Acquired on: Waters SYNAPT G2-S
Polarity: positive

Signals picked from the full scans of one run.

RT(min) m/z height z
1.46 239.101 1.7e4 -
1.46 218.139 1.7e4 -
1.46 166.051 1.1e4 -
1.46 154.050 9.2e3 -
1.46 184.061 6.9e3 -
1.46 130.066 6.7e3 -
1.46 157.077 5.8e3 -
1.46 256.118 4.9e3 -
1.46 311.074 4.7e3 -
1.46 158.061 4.6e3 -
1.52 257.113 2.7e4 -
1.52 407.116 1.5e4 1
1.52 175.087 1.0e4 -
1.52 168.064 9.2e3 -
1.52 232.064 6.8e3 -
1.57 139.051 1.3e4 -
1.57 286.129 9.1e3 -
1.57 252.073 8.6e3 -
1.57 384.115 7.5e3 -
1.57 137.046 4.2e3 -
1.65 262.165 5.2e4 -
1.65 150.092 3.2e4 -
1.65 249.085 2.3e4 -
1.65 227.103 1.7e4 -
1.65 124.051 4.8e3 -
1.65 148.040 3.9e3 -
1.71 303.096 1.8e5 1
1.71 367.150 1.4e5 -
1.71 290.160 1.3e5 1
1.71 167.057 7.2e4 -
1.71 130.051 3.2e4 -
1.71 231.085 3.0e4 -
1.71 166.073 2.3e4 -
1.71 223.106 2.1e4 -
1.71 275.110 1.5e4 -
1.71 247.108 1.4e4 -
1.71 124.040 9.2e3 -
1.71 319.069 8.4e3 -
1.71 264.087 8.2e3 -
1.71 171.064 6.8e3 -
1.71 381.079 6.6e3 -
1.71 209.092 4.3e3 -
1.79 120.082 4.2e5 -
1.79 327.069 1.8e5 -
1.79 302.160 9.3e4 -
1.79 129.055 5.8e4 -
1.79 166.087 5.2e4 1
1.79 103.055 4.4e4 -
1.79 121.029 4.4e4 -
1.79 181.098 2.9e4 -
1.79 184.097 2.1e4 -
1.79 256.118 1.8e4 -
1.79 401.142 1.4e4 -
1.79 274.165 1.2e4 -
1.79 204.087 1.1e4 -
1.79 245.099 1.1e4 -
1.79 118.087 9.1e3 -
1.79 269.150 8.8e3 -
1.79 288.144 8.7e3 -
1.79 165.066 8.6e3 -
1.79 182.080 7.3e3 -
1.79 107.050 6.8e3 -
1.79 353.084 6.4e3 -
1.79 124.077 5.8e3 -
1.79 149.060 4.6e3 -
1.79 169.098 4.5e3 -
1.79 110.036 4.5e3 -
1.79 213.075 4.4e3 -
1.79 126.056 4.2e3 -
1.79 375.224 4.0e3 -
1.79 310.129 3.7e3 -
1.85 181.073 2.8e5 -
1.85 247.129 1.0e5 -
1.85 132.045 9.4e4 1
1.85 201.124 5.1e4 -
1.85 367.063 2.6e4 -
1.85 279.134 2.5e4 -
1.85 346.222 2.4e4 -
1.85 221.092 1.5e4 -
1.85 269.112 9.2e3 -
1.85 180.065 8.1e3 -
1.85 167.028 7.7e3 -
1.85 129.067 7.4e3 -
1.85 138.066 5.2e3 -
1.85 212.091 4.6e3 -
1.85 150.056 4.2e3 -
1.85 100.076 4.1e3 -
1.85 170.081 4.0e3 -
1.94 207.111 1.9e5 -
1.94 151.039 1.6e5 -
1.94 188.071 1.6e5 -
1.94 126.092 9.7e4 -
1.94 132.102 5.0e4 -
1.94 277.118 3.2e4 -
1.94 255.134 2.9e4 -
1.94 209.128 2.8e4 -
1.94 205.097 2.4e4 -
1.94 144.081 2.3e4 -
1.94 314.160 1.6e4 -
1.94 123.045 1.5e4 -
1.94 229.119 1.2e4 -
1.94 326.132 1.0e4 -
1.94 156.077 1.0e4 -
1.94 170.061 1.0e4 -
1.94 213.124 1.0e4 -
1.94 197.093 9.6e3 -
1.94 195.113 9.5e3 -
1.94 164.071 9.2e3 -
1.94 283.128 8.8e3 -
1.94 198.113 7.3e3 -
1.94 267.134 6.7e3 -
1.94 237.123 6.6e3 -
1.94 224.129 6.5e3 -
1.94 167.069 6.0e3 -
2.00 211.058 2.4e5 -
2.00 316.176 1.2e5 -
2.00 146.061 7.1e4 -
2.00 319.137 6.2e4 -
2.00 333.116 5.1e4 -
2.00 399.126 3.2e4 1
2.00 281.149 2.7e4 -
2.00 235.108 2.6e4 -
2.00 196.097 2.4e4 -
2.00 302.196 2.3e4 -
2.00 118.066 2.1e4 -
2.00 259.115 1.5e4 -
2.00 299.161 9.8e3 -
2.00 255.084 9.7e3 -
2.00 183.113 8.9e3 -
2.00 386.150 8.1e3 -
2.00 295.165 7.6e3 -
2.00 240.123 6.5e3 -
2.00 326.159 6.2e3 -
2.00 137.060 6.2e3 -
2.00 134.061 6.1e3 -
2.00 238.107 5.4e3 -
2.00 251.101 5.2e3 -
2.00 176.071 5.2e3 -
2.00 128.071 5.0e3 -
2.00 138.092 4.6e3 -
2.00 115.054 4.4e3 -
2.00 190.087 4.3e3 -
2.00 258.077 3.8e3 -
2.00 178.087 3.8e3 -
2.06 162.055 8.5e4 -
2.06 317.120 6.3e4 -
2.06 288.181 4.0e4 -
2.06 180.101 2.7e4 -
2.06 197.129 2.3e4 -
2.06 222.074 2.3e4 -
2.06 338.087 1.9e4 -
2.06 352.147 1.9e4 -
2.06 134.097 1.8e4 -
2.06 427.157 1.5e4 1
2.06 251.139 1.2e4 -
2.06 236.091 7.7e3 -
2.06 425.141 7.7e3 1
2.06 327.141 6.6e3 -
2.06 153.055 6.1e3 -
2.06 194.081 4.6e3 -
2.06 252.085 3.8e3 -
2.06 165.055 3.7e3 -
2.14 272.093 1.9e4 -
2.14 263.139 1.4e4 -
2.14 241.105 1.3e4 -
2.14 210.113 1.0e4 -
2.14 325.126 9.0e3 -
2.14 423.127 8.7e3 -
2.14 116.071 7.6e3 -
2.14 429.172 7.3e3 -
2.14 208.060 6.9e3 -
2.14 154.087 6.7e3 -
2.14 254.101 5.4e3 -
2.14 195.064 5.4e3 -
2.14 249.111 5.1e3 -
2.14 197.080 4.3e3 -
2.14 181.086 4.0e3 -
2.14 271.098 3.9e3 -
2.20 385.147 5.0e4 -
2.20 395.094 3.5e4 -
2.20 330.191 2.0e4 -
2.20 403.157 1.8e4 -
2.20 263.102 1.7e4 -
2.20 439.156 1.3e4 1
2.20 381.115 1.2e4 1
2.20 219.063 1.1e4 -
2.20 192.104 9.7e3 -
2.20 255.103 7.2e3 -
2.20 427.192 6.7e3 -
2.20 379.099 6.5e3 -
2.20 192.066 5.7e3 -
2.20 133.102 5.6e3 -
2.20 387.162 5.4e3 -
2.20 179.070 5.3e3 -
2.20 311.146 5.1e3 -
2.20 227.089 4.5e3 -
2.20 225.073 4.2e3 -
2.20 313.126 4.0e3 -
2.28 130.051 1.9e6 -
2.28 265.119 1.1e6 -
2.28 248.092 3.1e5 -
2.28 136.076 2.7e5 -
2.28 129.067 2.4e5 -
2.28 247.108 1.9e5 -
2.28 147.077 1.2e5 -
2.28 219.113 5.5e4 -
2.28 220.097 4.2e4 -
2.28 300.180 1.1e4 -
2.28 152.071 9.9e3 -
2.28 202.087 6.6e3 -
2.28 259.100 5.0e3 -
2.28 284.093 4.1e3 -
2.34 118.066 2.5e5 -
2.34 202.048 1.2e5 -
2.34 243.134 2.2e4 -
2.34 123.044 1.8e4 -
2.34 340.175 1.8e4 -
2.34 397.109 1.7e4 -
2.34 177.055 1.5e4 -
2.34 340.103 1.2e4 -
2.34 237.124 9.1e3 -
2.34 425.177 8.6e3 -
2.34 385.110 6.6e3 -
2.34 145.029 5.7e3 -
2.34 353.156 4.7e3 -
2.34 313.162 4.2e3 -
2.34 467.189 3.9e3 -
2.42 130.066 1.3e5 1
2.42 285.131 1.9e4 -
2.42 431.221 1.6e4 -
2.42 342.191 1.2e4 -
2.42 196.095 1.2e4 -
2.42 210.112 1.2e4 -
2.42 326.195 1.1e4 -
2.42 229.105 5.1e3 -
2.42 371.131 5.0e3 -
2.42 306.136 4.8e3 -
2.42 270.076 4.8e3 -
2.42 280.119 4.4e3 -
2.48 283.115 1.8e5 -
2.48 181.072 1.4e5 -
2.48 302.196 1.3e5 1
2.48 146.061 3.4e4 -
2.48 316.212 1.2e4 -
2.48 162.055 1.1e4 -
2.48 309.132 7.7e3 -
2.48 299.091 7.0e3 -
2.48 346.222 6.2e3 -
2.48 441.173 5.3e3 -
2.48 255.134 5.2e3 -
2.48 174.055 4.0e3 -
2.48 335.158 3.9e3 -
2.54 206.079 5.0e5 -
2.54 243.121 3.6e4 -
2.54 239.089 2.3e4 -
2.54 235.131 1.5e4 -
2.54 367.136 1.3e4 -
2.54 263.090 9.5e3 -
2.54 135.118 6.3e3 -
2.54 191.107 4.1e3 -
2.62 369.152 5.8e4 -
2.62 225.110 5.1e4 -
2.62 130.050 4.3e4 -
2.62 328.212 3.7e4 1
2.62 168.102 1.8e4 -
2.62 350.087 1.6e4 -
2.62 208.095 1.5e4 -
2.62 373.146 9.4e3 -
2.62 471.219 9.0e3 -
2.62 351.094 7.7e3 -
2.62 269.136 7.4e3 -
2.62 135.045 7.2e3 -
2.62 149.097 4.4e3 -
2.62 197.116 3.8e3 -
2.68 374.084 1.5e5 -
2.68 130.066 5.4e4 1
2.68 241.105 5.0e4 -
2.68 260.186 4.1e4 -
2.68 176.071 2.8e4 -
2.68 199.022 2.7e4 -
2.68 387.126 2.0e4 -
2.68 425.142 1.6e4 -
2.68 223.094 1.3e4 -
2.68 266.102 1.1e4 -
2.68 423.161 8.8e3 -
2.68 211.144 8.3e3 -
2.68 211.095 7.2e3 -
2.68 357.116 5.9e3 -
2.68 365.121 5.8e3 -
2.68 119.086 4.7e3 -
2.76 237.074 5.2e4 -
2.76 235.170 3.8e4 -
2.76 451.193 1.7e4 -
2.76 177.128 1.1e4 -
2.76 217.160 7.7e3 -
2.76 411.202 7.4e3 -
2.76 429.212 6.3e3 -
2.76 164.071 5.0e3 -
2.76 133.065 4.5e3 -
2.76 105.070 4.3e3 -
2.82 232.986 5.4e4 -
2.82 344.207 1.3e4 -
2.82 148.076 4.5e3 -
2.82 421.147 4.3e3 -
2.91 257.150 7.1e4 -
2.91 279.132 6.1e4 -
2.91 166.087 1.5e4 -
2.91 137.061 1.2e4 -
2.91 359.132 1.1e4 -
2.91 240.124 9.3e3 -
2.91 129.068 5.9e3 -
2.91 109.065 3.9e3 -
2.96 403.158 6.2e4 -
2.96 399.126 4.9e4 1
2.96 223.095 2.0e4 1
2.96 481.217 1.8e4 -
2.96 227.126 9.4e3 -
2.96 265.106 8.0e3 -
2.96 221.079 7.3e3 -
2.96 120.082 6.2e3 -
2.96 388.232 5.9e3 -
2.96 207.101 5.2e3 -
3.02 433.237 6.7e4 -
3.02 239.090 6.2e4 -
3.02 451.194 1.7e4 -
3.02 235.170 1.2e4 -
3.02 467.153 9.5e3 -
3.02 469.168 9.4e3 1
3.02 217.159 5.9e3 -
3.02 427.157 5.8e3 -
3.10 383.131 1.5e4 -
3.10 425.142 1.1e4 -
3.10 225.110 9.9e3 -
3.10 209.116 8.7e3 1
3.10 241.105 8.5e3 -
3.10 230.080 8.1e3 -
3.10 180.103 6.9e3 -
3.10 304.157 5.3e3 -
3.10 399.163 4.4e3 -
3.16 272.186 1.4e5 1
3.16 330.228 3.1e4 1
3.16 291.132 1.9e4 1
3.16 367.136 1.7e4 -
3.16 213.113 1.4e4 -
3.16 346.222 1.1e4 -
3.16 407.131 8.3e3 1
3.16 269.150 7.3e3 -
3.16 311.147 6.0e3 -
3.16 463.157 5.8e3 -
3.16 374.254 4.4e3 -
3.24 206.081 6.0e3 -
3.24 453.209 5.8e3 1
3.24 130.066 4.6e3 -
3.30 385.147 3.0e4 1
3.30 483.147 1.5e4 -
3.30 387.162 7.8e3 -
3.30 188.071 4.9e3 -
3.30 295.095 4.2e3 -
3.30 287.147 3.9e3 -
3.30 427.194 3.9e3 -
3.38 305.186 2.7e4 -
3.38 210.111 3.8e3 -
3.44 284.186 3.3e4 1
3.44 203.070 5.7e3 -
3.44 455.225 5.3e3 -
3.44 239.126 4.0e3 -
3.50 342.227 3.7e4 -
3.50 330.137 2.4e4 -
3.50 272.185 1.9e4 -
3.50 462.232 1.6e4 1
3.50 347.157 1.2e4 -
3.50 411.198 1.2e4 -
3.50 345.152 9.6e3 1
3.50 136.076 4.3e3 -
3.50 321.180 4.2e3 -
3.58 274.201 2.5e4 -
3.58 115.055 1.2e4 -
3.58 358.222 7.8e3 -
3.58 302.196 7.1e3 -
3.58 199.022 6.4e3 -
3.58 344.243 5.6e3 -
3.64 267.121 1.2e4 -
3.64 469.203 9.2e3 -
3.64 231.136 6.2e3 -
3.64 401.141 5.6e3 -
3.64 372.237 5.3e3 -
3.64 191.144 4.3e3 -
3.72 383.131 9.9e4 1
3.72 483.146 4.0e4 1
3.72 207.101 1.3e4 -
3.72 130.066 1.0e4 -
3.72 497.125 7.5e3 -
3.72 168.102 6.7e3 -
3.72 307.115 5.8e3 -
3.72 118.066 5.5e3 -
3.72 165.055 4.3e3 -
3.72 146.061 4.3e3 -
3.78 449.141 1.0e5 -
3.78 131.050 3.6e4 -
3.78 481.131 1.6e4 1
